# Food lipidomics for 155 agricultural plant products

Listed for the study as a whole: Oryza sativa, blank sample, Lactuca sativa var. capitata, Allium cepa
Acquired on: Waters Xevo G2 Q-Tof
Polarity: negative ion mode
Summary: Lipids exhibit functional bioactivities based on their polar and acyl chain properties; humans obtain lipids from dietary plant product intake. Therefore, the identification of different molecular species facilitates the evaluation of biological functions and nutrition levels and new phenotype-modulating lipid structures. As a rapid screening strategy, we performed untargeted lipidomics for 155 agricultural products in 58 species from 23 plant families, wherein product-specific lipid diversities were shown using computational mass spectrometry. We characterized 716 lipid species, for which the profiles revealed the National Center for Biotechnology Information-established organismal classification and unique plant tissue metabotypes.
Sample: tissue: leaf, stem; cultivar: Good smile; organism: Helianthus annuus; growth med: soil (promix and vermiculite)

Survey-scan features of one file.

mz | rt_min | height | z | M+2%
758.459 | 8.20 | 1.6e2 | - | -
197.807 | 8.20 | 3.8e2 | - | -
322.721 | 8.20 | 2.9e2 | - | -
199.804 | 8.20 | 1.7e2 | - | -
106.038 | 8.21 | 3.2e2 | - | -
698.482 | 8.21 | 2.6e2 | - | -
615.610 | 8.21 | 1.9e2 | - | -
937.536 | 8.22 | 2.0e2 | - | -
195.809 | 8.22 | 2.4e2 | - | -
545.489 | 8.22 | 2.1e2 | - | -
938.558 | 8.22 | 1.9e2 | - | -
124.049 | 8.23 | 1.9e2 | - | -
697.476 | 8.23 | 4.8e2 | - | -
591.594 | 8.23 | 3.6e2 | - | -
699.488 | 8.23 | 1.8e2 | - | -
692.428 | 8.23 | 2.3e2 | - | -
937.523 | 8.23 | 2.1e2 | - | -
842.587 | 8.23 | 1.9e2 | - | -
545.481 | 8.23 | 1.8e2 | - | -
672.475 | 8.24 | 6.9e2 | - | -
201.958 | 8.24 | 2.2e2 | - | -
691.438 | 8.25 | 4.1e2 | - | -
673.472 | 8.25 | 4.0e2 | - | -
142.884 | 8.26 | 3.0e2 | - | -
938.542 | 8.27 | 1.9e2 | - | -
180.841 | 8.27 | 6.5e2 | - | -
870.627 | 8.27 | 2.2e2 | 1 | -
670.443 | 8.27 | 2.1e2 | - | -
698.486 | 8.27 | 1.6e2 | - | -
756.437 | 8.28 | 4.2e2 | - | -
320.724 | 8.28 | 3.2e2 | - | -
699.508 | 8.29 | 2.3e2 | - | -
109.042 | 8.29 | 7.0e2 | - | -
226.891 | 8.29 | 1.5e2 | - | -
691.434 | 8.30 | 2.4e2 | - | -
733.440 | 8.30 | 1.8e2 | - | -
110.044 | 8.30 | 1.5e2 | - | -
159.978 | 8.30 | 3.0e2 | - | -
545.500 | 8.30 | 2.6e2 | - | -
138.021 | 8.30 | 1.5e2 | - | -
732.436 | 8.30 | 1.5e2 | - | -
672.469 | 8.31 | 6.8e2 | - | -
673.493 | 8.31 | 3.7e2 | - | -
938.548 | 8.31 | 3.3e2 | 1 | -
150.065 | 8.31 | 1.7e2 | - | -
791.420 | 8.31 | 2.5e2 | - | -
563.580 | 8.32 | 5.9e2 | - | -
697.478 | 8.32 | 4.5e2 | - | -
870.638 | 8.32 | 3.9e2 | - | -
106.040 | 8.32 | 3.4e2 | - | -
795.441 | 8.32 | 1.5e2 | - | -
144.882 | 8.33 | 5.2e2 | - | -
770.430 | 8.33 | 1.5e2 | - | -
756.450 | 8.33 | 3.4e2 | - | -
1145.911 | 8.33 | 2.4e2 | 1 | -
729.432 | 8.34 | 2.9e2 | - | -
937.530 | 8.35 | 4.0e2 | - | -
698.477 | 8.35 | 3.2e2 | - | -
219.842 | 8.35 | 2.0e2 | - | -
121.044 | 8.35 | 2.2e2 | - | -
159.977 | 8.35 | 2.1e2 | - | -
734.459 | 8.35 | 1.7e2 | - | -
197.806 | 8.36 | 4.5e2 | - | -
673.475 | 8.36 | 3.3e2 | - | -
793.427 | 8.36 | 2.9e2 | - | -
320.717 | 8.37 | 3.8e2 | - | -
180.841 | 8.37 | 7.4e2 | - | -
694.456 | 8.37 | 4.4e2 | - | -
123.058 | 8.37 | 3.4e2 | - | -
197.809 | 8.37 | 3.0e2 | - | -
780.448 | 8.37 | 1.7e2 | - | -
938.544 | 8.37 | 4.8e2 | - | -
136.052 | 8.37 | 2.5e2 | - | -
791.432 | 8.37 | 2.2e2 | - | -
109.039 | 8.38 | 6.4e2 | - | -
322.715 | 8.38 | 3.8e2 | - | -
769.424 | 8.38 | 3.0e2 | - | -
758.461 | 8.38 | 2.4e2 | - | -
148.055 | 8.38 | 2.5e2 | - | -
112.997 | 8.38 | 2.2e2 | - | -
134.034 | 8.40 | 1.8e2 | - | -
696.476 | 8.40 | 3.6e2 | - | -
127.051 | 8.40 | 2.2e2 | - | -
697.483 | 8.41 | 4.6e2 | - | -
999.818 | 8.41 | 2.3e2 | - | -
133.041 | 8.41 | 1.6e2 | - | -
871.645 | 8.41 | 1.6e2 | - | -
159.974 | 8.42 | 1.5e2 | - | -
937.548 | 8.42 | 2.3e2 | 1 | 73
144.882 | 8.43 | 2.2e2 | - | -
1021.823 | 8.44 | 3.5e2 | - | -
670.441 | 8.44 | 2.8e2 | - | -
187.940 | 8.44 | 2.3e2 | - | -
146.877 | 8.44 | 2.0e2 | - | -
142.883 | 8.45 | 3.5e2 | - | -
673.479 | 8.45 | 3.5e2 | - | -
320.720 | 8.45 | 2.4e2 | - | -
1022.838 | 8.45 | 2.3e2 | - | -
691.438 | 8.46 | 3.6e2 | - | -
123.056 | 8.46 | 2.4e2 | - | -
699.499 | 8.46 | 1.5e2 | - | -
144.881 | 8.47 | 2.8e2 | - | -
938.535 | 8.47 | 2.5e2 | - | -
180.843 | 8.47 | 6.7e2 | - | -
142.888 | 8.47 | 2.4e2 | - | -
1000.804 | 8.47 | 2.3e2 | - | -
758.447 | 8.48 | 1.8e2 | - | -
870.636 | 8.49 | 2.5e2 | - | -
197.809 | 8.49 | 3.1e2 | - | -
791.425 | 8.49 | 2.1e2 | - | -
130.040 | 8.49 | 1.7e2 | - | -
127.049 | 8.49 | 1.6e2 | - | -
793.441 | 8.49 | 3.4e2 | - | -
697.482 | 8.50 | 6.3e2 | - | -
545.489 | 8.50 | 2.6e2 | - | -
134.037 | 8.50 | 2.2e2 | - | -
219.847 | 8.50 | 1.8e2 | - | -
751.418 | 8.50 | 1.6e2 | - | -
672.471 | 8.51 | 6.8e2 | - | -
113.002 | 8.51 | 1.6e2 | - | -
669.451 | 8.51 | 6.5e2 | - | -
195.811 | 8.51 | 3.0e2 | - | -
937.557 | 8.51 | 1.5e2 | - | -
603.617 | 8.51 | 2.6e2 | - | -
110.034 | 8.51 | 2.4e2 | - | -
109.043 | 8.52 | 4.6e2 | - | -
101.936 | 8.52 | 3.7e2 | - | -
199.805 | 8.52 | 2.3e2 | - | -
159.973 | 8.53 | 2.3e2 | - | -
732.437 | 8.53 | 2.1e2 | - | -
937.527 | 8.54 | 2.6e2 | 1 | -
106.043 | 8.54 | 2.3e2 | - | -
691.430 | 8.55 | 3.5e2 | - | -
696.472 | 8.56 | 4.2e2 | - | -
197.805 | 8.56 | 2.3e2 | - | -
951.512 | 8.56 | 4.2e2 | 1 | -
106.041 | 8.56 | 1.7e2 | - | -
157.931 | 8.57 | 2.2e2 | - | -
142.880 | 8.57 | 3.6e2 | - | -
180.839 | 8.58 | 5.5e2 | - | -
124.051 | 8.58 | 4.6e2 | - | -
201.960 | 8.58 | 1.9e2 | - | -
698.486 | 8.58 | 1.6e2 | - | -
139.008 | 8.58 | 1.5e2 | - | -
734.467 | 8.58 | 3.4e2 | - | -
791.414 | 8.58 | 2.9e2 | - | -
692.442 | 8.59 | 3.2e2 | - | -
871.622 | 8.59 | 1.6e2 | - | -
322.718 | 8.59 | 3.0e2 | - | -
231.934 | 8.60 | 1.6e2 | - | -
182.840 | 8.60 | 1.6e2 | - | -
148.053 | 8.60 | 2.5e2 | - | -
159.977 | 8.61 | 1.5e2 | - | -
769.434 | 8.62 | 2.2e2 | - | -
696.464 | 8.62 | 6.1e2 | - | -
545.485 | 8.62 | 2.4e2 | - | -
322.716 | 8.63 | 2.2e2 | - | -
124.053 | 8.63 | 2.1e2 | - | -
120.059 | 8.63 | 1.6e2 | - | -
938.537 | 8.63 | 2.5e2 | - | -
219.846 | 8.64 | 2.3e2 | - | -
672.463 | 8.64 | 6.0e2 | - | -
320.713 | 8.64 | 3.1e2 | - | -
758.477 | 8.65 | 1.5e2 | - | -
144.884 | 8.66 | 2.8e2 | - | -
197.809 | 8.67 | 4.3e2 | - | -
146.967 | 8.67 | 1.6e2 | - | -
771.395 | 8.67 | 1.5e2 | - | -
142.880 | 8.68 | 5.0e2 | - | -
643.639 | 8.68 | 1.9e2 | - | -
698.485 | 8.68 | 4.3e2 | - | -
697.476 | 8.68 | 4.9e2 | - | -
159.976 | 8.68 | 2.8e2 | - | -
756.443 | 8.68 | 2.2e2 | - | -
870.614 | 8.69 | 5.3e2 | - | -
219.842 | 8.69 | 1.7e2 | - | -
673.472 | 8.69 | 3.7e2 | - | -
201.958 | 8.69 | 1.9e2 | - | -
1445.934 | 8.69 | 1.7e2 | - | -
692.436 | 8.70 | 2.5e2 | - | -
195.812 | 8.70 | 1.9e2 | - | -
868.611 | 8.70 | 1.7e2 | - | -
694.441 | 8.70 | 3.4e2 | - | -
182.839 | 8.70 | 1.8e2 | - | -
937.531 | 8.71 | 4.0e2 | - | -
691.431 | 8.71 | 2.8e2 | - | -
696.473 | 8.71 | 5.5e2 | - | -
698.490 | 8.71 | 2.5e2 | - | -
142.887 | 8.71 | 1.8e2 | - | -
157.931 | 8.71 | 1.8e2 | - | -
1448.043 | 8.71 | 1.6e2 | - | -
231.930 | 8.71 | 1.5e2 | - | -
871.625 | 8.72 | 3.4e2 | - | -
1449.068 | 8.72 | 1.9e2 | - | -
670.448 | 8.73 | 2.4e2 | - | -
152.045 | 8.73 | 1.9e2 | - | -
1047.829 | 8.73 | 4.5e2 | - | -
694.457 | 8.74 | 6.2e2 | - | -
870.627 | 8.74 | 3.6e2 | - | -
148.056 | 8.74 | 3.0e2 | - | -
939.539 | 8.74 | 2.0e2 | - | -
697.483 | 8.75 | 6.2e2 | - | -
120.059 | 8.75 | 1.8e2 | - | -
322.709 | 8.75 | 4.1e2 | - | -
1047.840 | 8.75 | 2.4e2 | - | -
106.040 | 8.76 | 3.1e2 | - | -
990.856 | 8.76 | 2.2e2 | - | -
142.888 | 8.76 | 3.6e2 | - | -
951.513 | 8.76 | 2.6e2 | - | -
769.433 | 8.76 | 1.6e2 | - | -
691.426 | 8.76 | 5.6e2 | - | -
937.512 | 8.76 | 4.0e2 | - | -
101.934 | 8.76 | 2.6e2 | - | -
673.483 | 8.77 | 3.8e2 | - | -
732.439 | 8.77 | 1.9e2 | - | -
134.035 | 8.78 | 1.7e2 | - | -
794.426 | 8.78 | 1.6e2 | - | -
144.883 | 8.80 | 3.8e2 | - | -
870.627 | 8.80 | 1.9e2 | - | -
197.808 | 8.81 | 5.5e2 | - | -
694.448 | 8.81 | 5.0e2 | - | -
124.050 | 8.82 | 3.6e2 | - | -
146.967 | 8.82 | 2.2e2 | - | -
545.490 | 8.82 | 3.2e2 | - | -
672.475 | 8.83 | 4.8e2 | - | -
1050.866 | 8.83 | 3.4e2 | - | -
692.435 | 8.83 | 1.9e2 | - | -
697.481 | 8.83 | 6.9e2 | - | -
195.807 | 8.83 | 2.8e2 | - | -
322.708 | 8.83 | 2.5e2 | - | -
124.056 | 8.84 | 1.5e2 | - | -
729.429 | 8.84 | 1.6e2 | - | -
1049.861 | 8.85 | 5.6e2 | - | -
120.056 | 8.85 | 2.8e2 | - | -
694.462 | 8.85 | 4.7e2 | - | -
320.722 | 8.85 | 3.3e2 | - | -
939.540 | 8.85 | 2.0e2 | - | -
139.005 | 8.85 | 1.6e2 | - | -
144.924 | 8.85 | 2.1e2 | - | -
691.439 | 8.86 | 2.7e2 | - | -
187.942 | 8.86 | 2.0e2 | - | -
146.964 | 8.86 | 1.6e2 | - | -
734.458 | 8.86 | 3.1e2 | - | -
952.525 | 8.86 | 1.9e2 | - | -
937.534 | 8.87 | 4.5e2 | - | -
698.488 | 8.87 | 1.9e2 | - | -
769.426 | 8.88 | 2.7e2 | - | -
113.000 | 8.88 | 1.6e2 | - | -
110.033 | 8.88 | 1.6e2 | - | -
182.838 | 8.89 | 2.3e2 | - | -
197.811 | 8.89 | 2.0e2 | - | -
139.003 | 8.89 | 2.0e2 | - | -
761.433 | 8.89 | 2.0e2 | - | -
939.532 | 8.91 | 1.8e2 | - | -
136.054 | 8.91 | 1.6e2 | - | -
672.472 | 8.91 | 6.2e2 | - | -
187.939 | 8.91 | 2.2e2 | - | -
793.433 | 8.92 | 2.6e2 | - | -
696.467 | 8.92 | 5.0e2 | - | -
124.052 | 8.92 | 2.0e2 | - | -
756.451 | 8.92 | 2.0e2 | - | -
320.716 | 8.92 | 2.0e2 | - | -
148.051 | 8.92 | 1.9e2 | - | -
106.042 | 8.92 | 1.8e2 | - | -
754.423 | 8.92 | 1.6e2 | - | -
937.531 | 8.93 | 3.1e2 | - | -
180.856 | 8.94 | 1.7e2 | - | -
938.527 | 8.94 | 2.0e2 | - | -
670.453 | 8.95 | 3.9e2 | - | -
142.882 | 8.95 | 3.0e2 | - | -
157.932 | 8.95 | 2.8e2 | - | -
691.445 | 8.95 | 2.6e2 | - | -
951.504 | 8.95 | 1.7e2 | - | -
127.051 | 8.95 | 1.7e2 | - | -
545.490 | 8.96 | 2.2e2 | - | -
134.039 | 8.97 | 2.2e2 | - | -
197.813 | 8.97 | 1.8e2 | - | -
945.815 | 8.97 | 2.0e2 | - | -
137.030 | 8.98 | 1.5e2 | - | -
698.488 | 8.99 | 2.4e2 | - | -
791.438 | 8.99 | 1.9e2 | - | -
870.636 | 8.99 | 2.6e2 | - | -
231.932 | 9.00 | 2.2e2 | - | -
195.812 | 9.00 | 2.0e2 | - | -
180.840 | 9.01 | 6.9e2 | - | -
144.880 | 9.01 | 4.8e2 | - | -
322.717 | 9.01 | 3.7e2 | - | -
221.849 | 9.01 | 3.4e2 | - | -
545.492 | 9.02 | 3.3e2 | - | -
320.720 | 9.02 | 2.7e2 | - | -
938.551 | 9.02 | 2.6e2 | - | -
136.053 | 9.02 | 2.4e2 | - | -
144.884 | 9.03 | 3.5e2 | - | -
951.510 | 9.03 | 2.4e2 | - | -
696.469 | 9.04 | 5.7e2 | - | -
123.055 | 9.04 | 2.9e2 | - | -
106.041 | 9.04 | 2.0e2 | - | -
938.526 | 9.04 | 1.7e2 | - | -
672.484 | 9.04 | 4.3e2 | - | -
146.879 | 9.04 | 1.6e2 | - | -
694.453 | 9.05 | 4.4e2 | - | -
937.537 | 9.05 | 3.6e2 | - | -
137.032 | 9.05 | 2.4e2 | - | -
691.428 | 9.05 | 3.4e2 | - | -
952.511 | 9.05 | 1.7e2 | - | -
127.055 | 9.07 | 2.1e2 | - | -
734.458 | 9.07 | 2.0e2 | - | -
320.713 | 9.07 | 2.8e2 | - | -
870.623 | 9.07 | 2.3e2 | - | -
180.843 | 9.07 | 6.9e2 | - | -
148.050 | 9.08 | 1.8e2 | - | -
101.933 | 9.08 | 1.5e2 | - | -
754.423 | 9.08 | 1.5e2 | - | -
672.470 | 9.08 | 6.0e2 | 1 | -
697.486 | 9.08 | 4.6e2 | - | -
324.705 | 9.08 | 2.0e2 | - | -
758.458 | 9.09 | 2.2e2 | - | -
692.451 | 9.09 | 2.0e2 | - | -
793.438 | 9.09 | 2.0e2 | - | -
938.546 | 9.09 | 1.9e2 | - | -
157.930 | 9.09 | 1.8e2 | - | -
134.036 | 9.09 | 1.6e2 | - | -
672.477 | 9.09 | 5.9e2 | 1 | -
939.544 | 9.09 | 2.9e2 | - | -
144.882 | 9.10 | 6.8e2 | - | -
696.462 | 9.10 | 4.5e2 | - | -
159.975 | 9.11 | 1.8e2 | - | -
110.042 | 9.11 | 1.8e2 | - | -
669.451 | 9.11 | 6.2e2 | - | -
769.432 | 9.11 | 2.4e2 | - | -
699.496 | 9.12 | 2.0e2 | - | -
322.716 | 9.12 | 4.7e2 | - | -
485.278 | 9.13 | 3.0e2 | - | -
142.883 | 9.13 | 2.5e2 | - | -
694.458 | 9.13 | 3.0e2 | - | -
729.426 | 9.13 | 1.6e2 | - | -
672.466 | 9.14 | 5.8e2 | - | -
871.646 | 9.14 | 2.8e2 | - | -
219.848 | 9.14 | 1.6e2 | - | -
697.477 | 9.14 | 4.7e2 | - | -
180.843 | 9.14 | 7.0e2 | - | -
759.456 | 9.15 | 1.6e2 | - | -
101.936 | 9.15 | 1.6e2 | - | -
937.543 | 9.16 | 3.7e2 | - | -
195.813 | 9.16 | 3.1e2 | - | -
197.809 | 9.16 | 2.4e2 | - | -
107.027 | 9.16 | 2.2e2 | - | -
106.044 | 9.16 | 2.1e2 | - | -
162.893 | 9.16 | 1.8e2 | - | -
670.458 | 9.17 | 3.0e2 | - | -
113.006 | 9.17 | 1.6e2 | - | -
938.535 | 9.17 | 3.2e2 | - | -
694.452 | 9.18 | 4.5e2 | - | -
793.450 | 9.18 | 2.1e2 | - | -
187.943 | 9.18 | 2.3e2 | - | -
756.450 | 9.19 | 2.1e2 | - | -
692.442 | 9.20 | 1.6e2 | - | -
751.397 | 9.20 | 1.5e2 | - | -
109.037 | 9.20 | 6.6e2 | - | -
322.712 | 9.20 | 2.4e2 | - | -
697.481 | 9.21 | 4.2e2 | - | -
134.040 | 9.21 | 1.7e2 | - | -
201.949 | 9.23 | 3.3e2 | - | -
144.881 | 9.23 | 2.8e2 | - | -
320.720 | 9.23 | 2.2e2 | - | -
491.362 | 9.23 | 2.0e2 | - | -
953.521 | 9.24 | 3.4e2 | - | -
694.458 | 9.25 | 3.8e2 | - | -
485.285 | 9.25 | 2.6e2 | - | -
951.510 | 9.25 | 1.7e2 | - | -
974.813 | 9.25 | 5.9e2 | - | -
219.845 | 9.25 | 2.3e2 | - | -
938.549 | 9.26 | 3.1e2 | - | -
197.811 | 9.26 | 2.6e2 | - | -
120.059 | 9.26 | 1.9e2 | - | -
757.442 | 9.27 | 1.9e2 | - | -
938.532 | 9.27 | 2.9e2 | - | -
793.424 | 9.28 | 2.8e2 | - | -
729.424 | 9.28 | 2.3e2 | - | -
106.043 | 9.28 | 2.0e2 | - | -
696.464 | 9.28 | 4.7e2 | - | -
159.976 | 9.28 | 2.8e2 | - | -
696.481 | 9.29 | 7.0e2 | 1 | -
545.498 | 9.29 | 3.7e2 | - | -
320.726 | 9.29 | 3.5e2 | - | -
670.453 | 9.29 | 2.6e2 | - | -
758.453 | 9.29 | 2.4e2 | - | -
124.051 | 9.29 | 1.6e2 | - | -
142.881 | 9.30 | 2.9e2 | - | -
197.808 | 9.30 | 2.6e2 | - | -
324.715 | 9.30 | 1.8e2 | - | -
669.455 | 9.30 | 7.4e2 | - | -
123.056 | 9.30 | 2.8e2 | - | -
756.464 | 9.30 | 2.0e2 | - | -
322.709 | 9.31 | 2.6e2 | - | -
485.285 | 9.31 | 4.8e2 | - | -
938.541 | 9.32 | 2.7e2 | - | -
793.440 | 9.32 | 2.1e2 | - | -
674.478 | 9.32 | 1.6e2 | - | -
697.479 | 9.33 | 6.1e2 | - | -
